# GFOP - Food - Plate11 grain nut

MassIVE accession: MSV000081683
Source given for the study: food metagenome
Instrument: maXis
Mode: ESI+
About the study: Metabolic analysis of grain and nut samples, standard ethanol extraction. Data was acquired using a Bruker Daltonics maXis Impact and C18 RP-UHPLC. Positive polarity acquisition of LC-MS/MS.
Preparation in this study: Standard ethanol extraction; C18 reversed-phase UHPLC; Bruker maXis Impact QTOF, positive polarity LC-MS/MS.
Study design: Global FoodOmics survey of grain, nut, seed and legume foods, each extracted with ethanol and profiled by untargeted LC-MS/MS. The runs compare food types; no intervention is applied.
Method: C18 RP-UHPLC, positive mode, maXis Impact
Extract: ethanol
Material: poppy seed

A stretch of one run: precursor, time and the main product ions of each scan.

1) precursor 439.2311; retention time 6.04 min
m/z 151.1127 [62]  263.0821 [78]  285.1312 [99]  331.1599 [73]  349.1669 [130]  367.1762 [129]  369.2028 [49]  437.2544 [106]  437.3031 [54]  439.2292 [999]

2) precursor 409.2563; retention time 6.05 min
m/z 95.0854 [19]  109.0994 [25]  164.0690 [34]  261.0433 [38]  295.1561 [25]  320.2876 [21]  367.1777 [19]  407.2095 [31]  407.2386 [53]  409.2552 [999]

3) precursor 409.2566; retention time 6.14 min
m/z 164.0704 [22]  227.0599 [23]  229.0711 [17]  245.0677 [84]  263.0800 [90]  269.1317 [18]  309.1672 [19]  369.1965 [16]  389.2337 [20]  407.2406 [128]  409.2560 [999]

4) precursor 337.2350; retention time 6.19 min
m/z 105.0726 [32]  209.0806 [35]  221.2109 [28]  225.1089 [83]  259.1190 [100]  335.2176 [406]  337.2348 [999]

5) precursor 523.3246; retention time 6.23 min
m/z 135.1182 [16]  209.0782 [82]  211.0931 [179]  212.0984 [14]  277.2177 [34]  278.2155 [17]  293.2099 [21]  317.2130 [32]  335.2188 [354]  336.2221 [86]  337.2230 [20]  351.1830 [39]  369.1960 [27]  505.3129 [25]  506.3152 [19]  520.2986 [18]  521.3076 [76]  523.3232 [999]

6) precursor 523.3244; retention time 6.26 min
m/z 125.0982 [30]  209.0814 [53]  211.0941 [269]  212.0980 [35]  277.2176 [45]  293.2096 [31]  317.2069 [68]  333.2036 [38]  335.2198 [735]  336.2238 [177]  351.1842 [48]  369.1974 [50]  505.3083 [40]  521.3068 [236]  523.3248 [999]

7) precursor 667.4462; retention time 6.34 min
m/z 259.1212 [54]  337.2347 [143]  338.2386 [48]  351.2144 [82]  353.2008 [282]  354.2027 [54]  369.1965 [45]  371.2107 [999]  372.2141 [196]  389.2209 [179]  667.4446 [196]

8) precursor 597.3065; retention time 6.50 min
m/z 337.2737 [999]  338.2770 [269]  594.3375 [42]  595.3412 [68]

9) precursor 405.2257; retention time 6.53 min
m/z 107.0866 [27]  125.0959 [26]  189.0077 [26]  405.2250 [999]

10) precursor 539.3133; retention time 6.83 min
m/z 86.0978 [53]  104.1076 [376]  146.9821 [142]  184.0725 [54]  337.2063 [52]  337.2738 [158]  473.1985 [86]  483.2477 [999]  484.2531 [168]  502.3309 [91]  539.3126 [74]

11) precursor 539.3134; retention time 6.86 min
m/z 81.0710 [70]  97.1038 [66]  104.1077 [389]  125.0955 [120]  135.1163 [67]  146.9825 [162]  149.1337 [73]  184.0734 [121]  189.1101 [70]  227.1265 [78]  261.2210 [247]  337.2749 [150]  473.1973 [69]  483.2492 [999]  484.2487 [184]  502.3285 [81]  537.3364 [153]  539.3171 [113]

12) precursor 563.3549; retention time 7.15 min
m/z 227.1258 [34]  245.1383 [41]  249.1111 [33]  267.1205 [422]  268.1233 [65]  293.2076 [20]  319.2224 [59]  320.2277 [20]  545.3088 [22]  545.3438 [19]  561.3397 [55]  563.3557 [999]

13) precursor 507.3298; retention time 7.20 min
m/z 125.0981 [19]  140.0643 [12]  184.0739 [67]  189.1100 [15]  195.0981 [26]  211.0945 [96]  212.0963 [17]  235.1315 [12]  261.2212 [11]  319.2250 [123]  320.2267 [19]  335.2207 [46]  336.2171 [14]  339.2888 [42]  490.3164 [12]  504.3312 [42]  505.3145 [63]  507.3295 [999]

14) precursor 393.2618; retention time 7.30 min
m/z 351.1792 [64]  353.1788 [46]  369.1970 [46]  391.2526 [34]  393.2612 [999]

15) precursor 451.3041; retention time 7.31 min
m/z 113.0007 [61]  125.0938 [76]  135.1203 [60]  169.0262 [105]  185.1307 [61]  187.0329 [60]  195.1012 [97]  277.2188 [88]  278.2256 [60]  293.2132 [60]  333.2057 [90]  335.2206 [241]  336.2295 [71]  337.2743 [125]  351.1858 [54]  359.2945 [72]  449.2849 [214]  451.3009 [999]

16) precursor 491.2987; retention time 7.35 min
m/z 121.1023 [52]  125.0954 [62]  155.0086 [80]  184.0731 [90]  193.0840 [43]  197.0782 [568]  205.1198 [48]  263.2354 [42]  317.2076 [422]  318.2097 [136]  319.2266 [52]  321.2378 [52]  339.2938 [65]  351.1769 [60]  474.3310 [48]  489.2908 [160]  489.3177 [187]  491.2990 [999]

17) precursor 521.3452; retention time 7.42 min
m/z 83.0849 [54]  104.1076 [209]  125.0013 [49]  153.0898 [109]  184.0734 [999]  189.1118 [51]  195.0991 [82]  225.1091 [71]  261.2183 [58]  277.2112 [52]  319.2220 [68]  337.2766 [53]  339.2937 [48]  421.3122 [86]  439.3196 [77]  467.3182 [149]  519.3307 [115]  521.3440 [723]

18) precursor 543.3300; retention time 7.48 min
m/z 95.0870 [57]  97.1035 [49]  111.0436 [57]  125.0926 [60]  153.1257 [61]  161.1312 [58]  181.1240 [67]  191.1079 [74]  209.1163 [59]  227.1256 [127]  247.0838 [57]  265.1060 [62]  279.2308 [49]  293.2145 [53]  369.1946 [72]  540.3474 [60]  541.3243 [62]  543.3304 [999]

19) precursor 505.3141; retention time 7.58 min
m/z 211.0936 [682]  212.0975 [62]  317.2076 [336]  318.2105 [75]  321.2408 [37]  353.2011 [41]  461.2650 [30]  503.2998 [30]  505.3139 [999]

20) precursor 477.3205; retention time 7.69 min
m/z 119.0861 [68]  181.0828 [122]  279.2298 [51]  291.1886 [49]  319.2303 [194]  371.2065 [61]  475.3039 [209]  477.3168 [999]

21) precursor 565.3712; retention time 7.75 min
m/z 181.1211 [25]  211.0973 [38]  250.1799 [30]  267.1216 [31]  268.1254 [25]  275.2021 [29]  283.1144 [25]  391.2462 [38]  393.2621 [44]  547.3632 [109]  548.3636 [43]  561.4036 [34]  562.3456 [285]  562.4012 [414]  563.3542 [606]  563.4036 [169]  565.3716 [999]

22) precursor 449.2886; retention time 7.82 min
m/z 109.1021 [68]  169.0212 [56]  307.1232 [49]  317.2189 [54]  333.2055 [51]  339.2928 [96]  447.2648 [111]  447.3082 [104]  449.2900 [999]

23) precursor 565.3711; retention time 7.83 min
m/z 95.0878 [33]  109.1035 [32]  153.1270 [43]  156.1381 [63]  250.1786 [43]  270.3160 [57]  283.1527 [32]  285.1335 [118]  286.1351 [34]  337.2760 [48]  375.2509 [65]  391.2490 [41]  547.3547 [145]  548.3631 [65]  562.3454 [227]  562.4045 [64]  563.3549 [502]  565.3687 [999]

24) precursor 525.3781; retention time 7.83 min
m/z 104.1067 [247]  109.1024 [81]  125.0953 [210]  184.0732 [999]  189.1127 [177]  213.1092 [159]  227.1287 [383]  231.1236 [75]  245.1372 [218]  275.2026 [105]  279.2344 [68]  337.2794 [169]  506.3598 [75]  507.3607 [71]  509.3528 [115]  522.3207 [73]  523.3569 [245]  525.3703 [89]

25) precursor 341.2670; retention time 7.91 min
m/z 165.0891 [49]  280.2631 [163]  283.2616 [999]  284.2656 [134]  298.2771 [285]  299.2790 [71]  341.2667 [549]

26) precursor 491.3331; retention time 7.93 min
m/z 105.0678 [10]  169.0493 [11]  195.0997 [166]  196.1024 [26]  291.1230 [10]  319.2247 [196]  320.2274 [48]  489.3205 [39]  491.3348 [999]

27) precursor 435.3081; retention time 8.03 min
m/z 137.0992 [25]  165.1279 [23]  319.2246 [136]  320.2253 [39]  418.2965 [20]  433.2904 [53]  435.3086 [999]

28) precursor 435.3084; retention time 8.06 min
m/z 109.1013 [19]  121.1021 [18]  219.1257 [16]  293.2118 [18]  319.2233 [170]  320.2365 [16]  337.2082 [89]  416.3203 [22]  433.2961 [80]  435.3075 [999]

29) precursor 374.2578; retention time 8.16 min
m/z 81.0716 [77]  95.0866 [94]  109.1022 [78]  131.0016 [200]  133.1000 [46]  147.1175 [44]  149.0122 [340]  167.0232 [168]  197.1190 [70]  206.1225 [60]  263.2363 [92]  319.1953 [174]  320.2004 [57]  337.2047 [999]  337.2715 [47]  338.2083 [181]  355.2159 [130]  356.2206 [45]

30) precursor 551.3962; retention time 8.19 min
m/z 131.0013 [144]  149.0117 [206]  167.0229 [122]  184.0737 [640]  197.1200 [159]  206.1253 [254]  243.1420 [135]  319.1933 [85]  337.2065 [657]  337.2743 [114]  338.2078 [122]  355.2163 [96]  369.3349 [188]  374.2574 [999]  374.7599 [551]  375.2616 [114]  393.2312 [82]  549.3760 [267]

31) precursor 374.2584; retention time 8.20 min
m/z 95.0859 [88]  121.0997 [55]  131.0025 [247]  133.1026 [102]  137.1320 [69]  147.1184 [64]  149.0126 [340]  161.1341 [92]  167.0232 [256]  197.1201 [152]  263.2395 [131]  319.1960 [176]  320.1994 [61]  337.2065 [999]  337.2684 [72]  338.2080 [264]  355.2140 [171]  356.2224 [78]

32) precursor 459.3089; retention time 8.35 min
m/z 331.1855 [86]  333.1878 [44]  337.2094 [41]  457.2680 [75]  459.3088 [999]

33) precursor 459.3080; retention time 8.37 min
m/z 121.0972 [32]  149.1334 [22]  161.1300 [23]  179.1434 [22]  331.1900 [87]  445.3226 [23]  457.2906 [29]  457.3433 [26]  459.3092 [999]

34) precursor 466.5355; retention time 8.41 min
m/z 141.0894 [17]  171.1036 [17]  189.1151 [31]  242.2814 [20]  277.2135 [28]  413.3047 [21]  463.3384 [106]  464.2753 [16]  464.3385 [92]  466.5352 [999]

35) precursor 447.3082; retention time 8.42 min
m/z 331.2167 [61]  385.3095 [51]  445.2386 [52]  445.2905 [135]  447.3064 [999]

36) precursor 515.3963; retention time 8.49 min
m/z 112.0274 [147]  131.0026 [102]  149.0112 [172]  167.0212 [79]  223.0507 [214]  231.1433 [589]  240.1481 [100]  295.1921 [66]  313.2019 [231]  313.2692 [67]  331.2147 [429]  350.2559 [999]  350.7613 [533]  351.2591 [135]  359.2660 [55]  387.2419 [262]  388.2480 [58]  405.2536 [153]

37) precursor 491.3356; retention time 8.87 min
m/z 314.2778 [28]  319.2217 [136]  375.2493 [31]  489.3193 [87]  489.4007 [30]  491.3338 [999]

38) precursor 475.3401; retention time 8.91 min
m/z 95.0514 [9]  133.0961 [8]  189.1118 [8]  195.0981 [42]  251.0490 [12]  307.1142 [10]  318.2144 [9]  319.2249 [32]  321.2390 [8]  363.1730 [20]  472.3116 [13]  473.3267 [52]  475.3401 [999]

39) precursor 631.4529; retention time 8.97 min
m/z 195.0995 [34]  317.2086 [59]  319.2247 [250]  320.2278 [46]  321.2364 [27]  333.2026 [43]  335.2195 [299]  336.2220 [62]  337.2340 [178]  338.2389 [30]  351.2152 [28]  353.1955 [27]  353.2275 [33]  611.4277 [37]  628.4305 [36]  629.4386 [635]  631.4540 [999]

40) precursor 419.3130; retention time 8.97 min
m/z 175.1474 [23]  177.1306 [30]  419.3141 [999]

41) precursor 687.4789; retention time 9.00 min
m/z 227.1245 [12]  306.2820 [12]  313.2815 [19]  317.2070 [35]  328.1569 [42]  335.2188 [28]  337.2113 [14]  337.2436 [25]  358.1285 [28]  391.2417 [19]  393.2631 [45]  394.2632 [15]  413.2133 [12]  549.4830 [49]  670.5229 [13]  684.4849 [30]  685.4669 [299]  687.4802 [999]

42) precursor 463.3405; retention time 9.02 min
m/z 107.0870 [29]  214.2556 [38]  242.2845 [46]  317.2053 [35]  319.2219 [80]  461.2690 [31]  461.3232 [131]  463.3395 [999]

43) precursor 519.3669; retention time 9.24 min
m/z 109.1015 [42]  184.0748 [106]  314.2806 [41]  517.3535 [112]  517.4292 [41]  519.3660 [999]

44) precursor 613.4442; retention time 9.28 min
m/z 293.2124 [10]  317.2081 [246]  318.2133 [44]  319.2233 [73]  320.2268 [16]  337.2366 [30]  611.4238 [24]  613.4442 [999]

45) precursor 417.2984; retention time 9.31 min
m/z 184.0726 [57]  415.2816 [210]  417.2983 [999]

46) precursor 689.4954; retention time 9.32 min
m/z 391.2455 [39]  686.4667 [78]  687.4813 [854]  689.4960 [999]

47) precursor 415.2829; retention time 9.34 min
m/z 415.2186 [30]  415.2812 [999]

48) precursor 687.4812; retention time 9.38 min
m/z 109.1033 [14]  229.1429 [15]  313.2701 [17]  317.2059 [18]  319.2255 [15]  335.2209 [48]  337.2713 [15]  351.2090 [17]  391.2489 [37]  392.2518 [15]  393.2581 [21]  409.2528 [50]  599.4066 [14]  683.4412 [17]  684.4498 [79]  685.3640 [15]  685.4662 [152]  687.4799 [999]

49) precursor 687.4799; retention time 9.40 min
m/z 123.1158 [14]  155.1067 [14]  277.2153 [26]  293.2157 [16]  317.2088 [15]  319.2216 [20]  335.2183 [26]  337.2769 [24]  351.2136 [16]  353.2340 [13]  391.2430 [27]  393.2581 [30]  409.2534 [96]  410.2656 [27]  555.3688 [16]  684.4540 [64]  685.4666 [261]  687.4805 [999]

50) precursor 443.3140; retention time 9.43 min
m/z 133.0984 [37]  149.1337 [38]  166.1240 [95]  440.5115 [134]  441.3722 [351]  443.3131 [999]

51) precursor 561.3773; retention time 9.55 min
m/z 137.1339 [28]  140.0672 [133]  163.1123 [30]  223.1329 [42]  225.1080 [59]  251.1247 [348]  252.1274 [30]  281.1158 [31]  306.2059 [67]  306.2790 [83]  307.1539 [148]  307.2802 [36]  308.1584 [28]  313.2747 [77]  339.2889 [78]  547.4006 [30]  559.3948 [468]  561.3780 [999]

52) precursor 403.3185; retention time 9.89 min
m/z 95.0832 [47]  109.1026 [67]  121.1016 [55]  135.1162 [143]  136.1191 [51]  144.1435 [54]  149.1338 [54]  163.1413 [45]  275.2709 [109]  389.3481 [49]  403.3172 [999]

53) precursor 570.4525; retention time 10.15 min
m/z 290.2130 [75]  308.2220 [999]  309.2248 [213]  570.4526 [131]

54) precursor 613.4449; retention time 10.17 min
m/z 135.1203 [28]  195.0986 [25]  221.1144 [28]  277.2147 [45]  295.2269 [34]  317.2120 [116]  318.2157 [26]  319.2260 [56]  321.2398 [98]  329.1756 [41]  331.1857 [89]  332.1929 [26]  333.2027 [260]  334.2072 [51]  335.2190 [332]  336.2205 [27]  611.4263 [80]  613.4429 [999]

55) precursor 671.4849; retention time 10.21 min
m/z 333.2026 [51]  335.2208 [69]  377.2642 [35]  391.2455 [43]  669.4703 [836]  671.4851 [999]

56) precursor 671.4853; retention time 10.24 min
m/z 315.1931 [103]  333.2036 [70]  335.2177 [66]  377.2655 [129]  378.2706 [39]  391.2470 [38]  669.4709 [673]  671.4855 [999]

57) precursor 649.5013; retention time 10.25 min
m/z 95.0871 [43]  125.0935 [51]  277.2149 [72]  291.1925 [61]  293.2083 [82]  295.2282 [54]  335.2204 [127]  337.2748 [122]  339.2901 [88]  630.4797 [49]  631.4890 [45]  646.4747 [82]  647.4868 [999]  649.4991 [492]

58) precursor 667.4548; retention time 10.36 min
m/z 149.1341 [6]  279.2358 [13]  311.2950 [10]  312.2981 [7]  315.1964 [6]  331.1880 [104]  332.1911 [21]  337.2717 [23]  339.2885 [17]  377.2689 [7]  387.2130 [34]  388.2206 [8]  391.2485 [18]  583.3989 [19]  664.4840 [20]  665.4331 [11]  665.4845 [14]  667.4548 [999]

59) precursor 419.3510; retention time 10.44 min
m/z 151.0724 [132]  152.0785 [77]  153.0545 [999]  154.0572 [106]  178.0935 [41]  191.1075 [43]  416.3663 [40]  419.3495 [75]

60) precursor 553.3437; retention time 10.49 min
m/z 441.2213 [141]  497.2802 [999]  498.2827 [343]  499.2912 [51]  550.6286 [211]  551.6327 [81]
